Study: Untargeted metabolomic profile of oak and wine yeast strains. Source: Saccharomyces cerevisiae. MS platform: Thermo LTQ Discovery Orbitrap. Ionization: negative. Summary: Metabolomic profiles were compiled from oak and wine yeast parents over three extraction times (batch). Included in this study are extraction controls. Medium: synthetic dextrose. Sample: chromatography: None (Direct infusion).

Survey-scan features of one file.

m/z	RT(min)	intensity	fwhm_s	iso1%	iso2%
72.816	0.43	5.4e4	5	-	-
72.808	0.43	5.0e4	6	-	-
72.800	0.43	4.9e4	4	-	-
72.803	0.43	4.3e4	7	-	-
163.768	0.43	4.2e4	3	-	-
320.843	0.43	3.9e4	8	-	-
171.139	0.43	3.8e4	3	-	-
72.797	0.43	3.1e4	5	-	-
72.795	0.43	2.9e4	5	-	-
72.839	0.44	7.2e4	7	-	-
163.819	0.44	5.7e4	10	-	-
655.931	0.45	1.4e5	2	-	-
72.824	0.45	7.0e4	4	-	-
654.907	0.45	5.9e4	5	-	-
87.313	0.45	4.3e4	12	-	-
72.843	0.46	5.7e4	12	-	-
163.951	0.46	5.2e4	5	-	-
182.931	0.46	4.2e4	12	-	-
326.581	0.47	1.9e5	3	-	-
163.890	0.47	9.5e4	8	-	-
203.093	0.47	5.2e4	8	-	-
72.789	0.47	3.4e4	7	-	-
326.550	0.47	1.4e5	4	-	-
163.934	0.47	1.2e5	5	-	-
163.875	0.47	6.9e4	5	-	-
163.968	0.47	4.4e4	3	-	-
656.466	0.47	2.3e4	5	-	-
655.533	0.48	2.1e5	3	-	-
72.848	0.48	6.4e4	13	-	-
164.002	0.48	6.3e4	7	-	-
321.249	0.48	3.0e4	4	-	-
655.599	0.49	4.7e5	2	-	-
655.511	0.49	3.6e5	2	-	-
655.298	0.49	8.9e4	4	-	-
72.828	0.49	7.8e4	9	-	-
180.989	0.49	3.4e4	7	-	-
655.108	0.50	1.3e5	4	-	-
163.868	0.50	1.1e5	4	-	-
72.829	0.50	9.7e4	5	-	-
163.795	0.50	5.6e4	8	-	-
137.028	0.50	3.4e4	18	-	-
656.037	0.51	1.8e5	6	-	-
163.937	0.51	9.9e4	7	-	-
656.229	0.51	6.9e4	4	-	-
164.020	0.51	3.9e4	4	-	-
656.432	0.51	4.8e4	4	-	-
655.821	0.52	3.7e5	4	-	-
326.571	0.52	2.1e5	8	-	-
163.927	0.52	1.0e5	7	-	-
163.945	0.52	8.4e4	7	-	-
785.809	0.52	5.5e4	5	-	-
164.010	0.52	5.2e4	3	-	-
164.039	0.52	4.9e4	3	-	-
72.890	0.52	4.5e4	4	-	-
164.035	0.52	4.3e4	3	-	-
83.014	0.52	3.9e4	9	-	-
138.942	0.52	3.8e4	6	-	-
72.905	0.52	3.6e4	7	-	-
656.371	0.52	3.3e4	3	-	-
236.056	0.52	3.3e4	10	-	-
655.974	0.53	2.6e5	5	-	-
656.020	0.53	1.9e5	3	-	-
163.957	0.53	1.0e5	5	-	-
163.980	0.53	5.9e4	3	-	-
72.898	0.53	4.1e4	10	-	-
655.796	0.54	3.5e5	4	-	-
326.555	0.54	1.7e5	3	-	-
163.990	0.54	8.0e4	4	-	-
171.139	0.54	2.9e4	7	-	-
655.625	0.55	3.4e5	4	-	-
655.484	0.55	3.3e5	3	-	-
163.886	0.55	9.9e4	9	-	-
163.941	0.55	9.7e4	17	-	-
72.820	0.55	6.4e4	4	-	-
395.247	0.55	4.0e4	4	-	-
655.408	0.55	2.2e5	4	-	-
163.869	0.55	7.9e4	4	-	-
72.823	0.55	7.0e4	2	-	-
72.837	0.55	6.9e4	6	-	-
163.831	0.55	6.2e4	2	-	-
163.800	0.55	4.2e4	5	-	-
93.035	0.55	2.5e4	6	-	-
656.142	0.56	3.3e5	2	-	-
656.250	0.56	1.2e5	6	-	-
163.973	0.56	8.6e4	8	-	-
164.015	0.56	7.5e4	6	-	-
72.901	0.56	4.9e4	4	-	-
99.043	0.56	3.8e4	6	-	-
81.641	0.57	3.3e4	5	-	-
163.961	0.58	6.6e4	12	-	-
785.819	0.58	5.3e4	8	-	-
656.003	0.59	1.9e5	5	-	-
656.104	0.59	1.2e5	1	-	-
72.821	0.59	3.9e4	4	-	-
655.698	0.59	5.4e5	4	-	-
163.910	0.59	1.0e5	8	-	-
655.422	0.60	3.1e5	4	-	-
163.922	0.60	8.4e4	14	-	-
72.838	0.60	7.9e4	3	-	-
654.940	0.60	5.2e4	4	-	-
